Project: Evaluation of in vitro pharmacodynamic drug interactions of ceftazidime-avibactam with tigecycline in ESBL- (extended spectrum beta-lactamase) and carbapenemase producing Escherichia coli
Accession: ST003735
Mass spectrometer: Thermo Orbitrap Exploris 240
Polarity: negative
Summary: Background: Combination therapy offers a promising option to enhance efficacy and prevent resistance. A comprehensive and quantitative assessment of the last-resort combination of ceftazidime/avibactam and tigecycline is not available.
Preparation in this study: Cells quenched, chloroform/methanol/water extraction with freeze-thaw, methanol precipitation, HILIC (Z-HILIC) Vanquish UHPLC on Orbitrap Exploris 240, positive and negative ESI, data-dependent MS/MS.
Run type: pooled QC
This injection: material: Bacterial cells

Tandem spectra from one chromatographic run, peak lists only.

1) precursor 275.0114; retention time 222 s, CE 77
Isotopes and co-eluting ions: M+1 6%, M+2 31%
mz	Height
275.0125	193
151.0266	166
122.0404	61
106.0412	1000
64.0760	60

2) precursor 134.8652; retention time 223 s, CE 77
mz	Height
134.8656	1000
99.9258	19
65.0140	8

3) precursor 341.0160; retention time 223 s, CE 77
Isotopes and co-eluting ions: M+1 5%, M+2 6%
mz	Height
273.6907	60
151.0264	1000
108.0208	102
94.3374	59
62.9860	69
62.6678	60

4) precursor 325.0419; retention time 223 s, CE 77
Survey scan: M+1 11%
mz	Height
183.0121	40
151.0264	1000
108.0205	81
79.9577	60

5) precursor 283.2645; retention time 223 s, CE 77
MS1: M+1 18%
mz	Height
283.2645	1000
121.4259	71

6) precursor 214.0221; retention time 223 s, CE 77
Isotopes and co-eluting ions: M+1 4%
mz	Height
199.0897	829
175.0204	789
132.8661	1000
75.0173	841

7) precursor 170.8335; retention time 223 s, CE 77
mz	Height
170.8338	1000
99.9408	253
95.0298	276
87.8918	252

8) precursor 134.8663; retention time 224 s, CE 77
mz	Height
134.8657	1000
99.9257	14

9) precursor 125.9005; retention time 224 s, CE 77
mz	Height
125.9001	1000
95.4756	23
59.5499	23
47.6257	24
41.3829	29

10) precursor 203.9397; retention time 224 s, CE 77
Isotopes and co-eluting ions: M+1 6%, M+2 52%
mz	Height
203.9389	102
175.9329	69
114.9372	71
106.0412	1000
80.0745	72

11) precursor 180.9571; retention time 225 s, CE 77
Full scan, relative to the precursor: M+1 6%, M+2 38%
mz	Height
136.9670	364
92.9775	820
83.0254	1000
59.0139	749

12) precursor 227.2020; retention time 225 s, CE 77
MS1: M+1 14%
mz	Height
227.2016	1000
53.7121	120

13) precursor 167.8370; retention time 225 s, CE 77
mz	Height
147.3535	106
139.5735	105
132.8682	1000
132.0405	98
115.3799	107
75.5247	104
52.0147	95
51.8240	102
45.4223	90
40.4137	88

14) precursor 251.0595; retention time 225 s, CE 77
mz	Height
232.9408	63
232.9096	25
207.9169	157
206.9641	34
179.9229	29
151.0264	1000
150.0190	122
137.1044	25
125.9003	41
109.9344	74
108.0206	69
65.9987	50

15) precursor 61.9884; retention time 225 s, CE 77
mz	Height
61.9885	1000
45.9935	72

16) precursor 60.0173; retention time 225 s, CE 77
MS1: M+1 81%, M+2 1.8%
mz	Height
60.0173	1000
59.9854	10

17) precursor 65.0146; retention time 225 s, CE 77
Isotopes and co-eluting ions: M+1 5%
mz	Height
65.0146	1000
49.2290	10

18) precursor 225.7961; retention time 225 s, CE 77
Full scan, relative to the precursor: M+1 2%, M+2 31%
mz	Height
225.7967	187
156.1206	44
127.8976	296
125.9001	1000
123.9023	226

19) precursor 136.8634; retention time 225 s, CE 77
mz	Height
136.8630	1000
119.8661	21
99.9263	25
92.9775	42
59.0139	72

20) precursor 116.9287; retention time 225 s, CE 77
mz	Height
116.9286	1000
99.9260	317
94.9393	31
59.0141	49

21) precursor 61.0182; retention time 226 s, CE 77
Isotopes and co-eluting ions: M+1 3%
mz	Height
61.0182	1000

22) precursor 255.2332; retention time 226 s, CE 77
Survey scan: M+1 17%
mz	Height
255.2332	1000
125.1469	22

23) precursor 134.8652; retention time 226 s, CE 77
mz	Height
134.8656	1000
99.9254	16
71.0518	6
53.9372	6

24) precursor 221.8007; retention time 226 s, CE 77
mz	Height
221.8010	170
123.9022	1000
84.8979	32

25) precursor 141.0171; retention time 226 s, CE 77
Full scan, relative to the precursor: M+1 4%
mz	Height
122.5401	26
105.2044	22
85.3248	22
71.6045	25
59.0140	1000
56.7485	20
52.0549	23
41.0054	22

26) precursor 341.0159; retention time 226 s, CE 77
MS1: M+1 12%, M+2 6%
mz	Height
151.0264	1000
108.0211	73
88.9095	49
86.1166	49

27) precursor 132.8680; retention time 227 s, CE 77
mz	Height
132.8681	1000
106.0411	15
105.1069	6
99.0952	6
65.0145	19

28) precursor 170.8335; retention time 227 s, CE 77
mz	Height
170.8339	1000
157.0283	299

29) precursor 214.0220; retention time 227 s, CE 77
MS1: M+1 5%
mz	Height
159.0455	1000
133.5225	956
94.5518	953
93.5657	824
77.0947	829
59.9796	970

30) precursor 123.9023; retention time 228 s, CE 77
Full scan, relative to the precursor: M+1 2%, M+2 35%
mz	Height
123.9024	1000
120.1295	18
82.0412	48
82.0302	27
41.0146	89
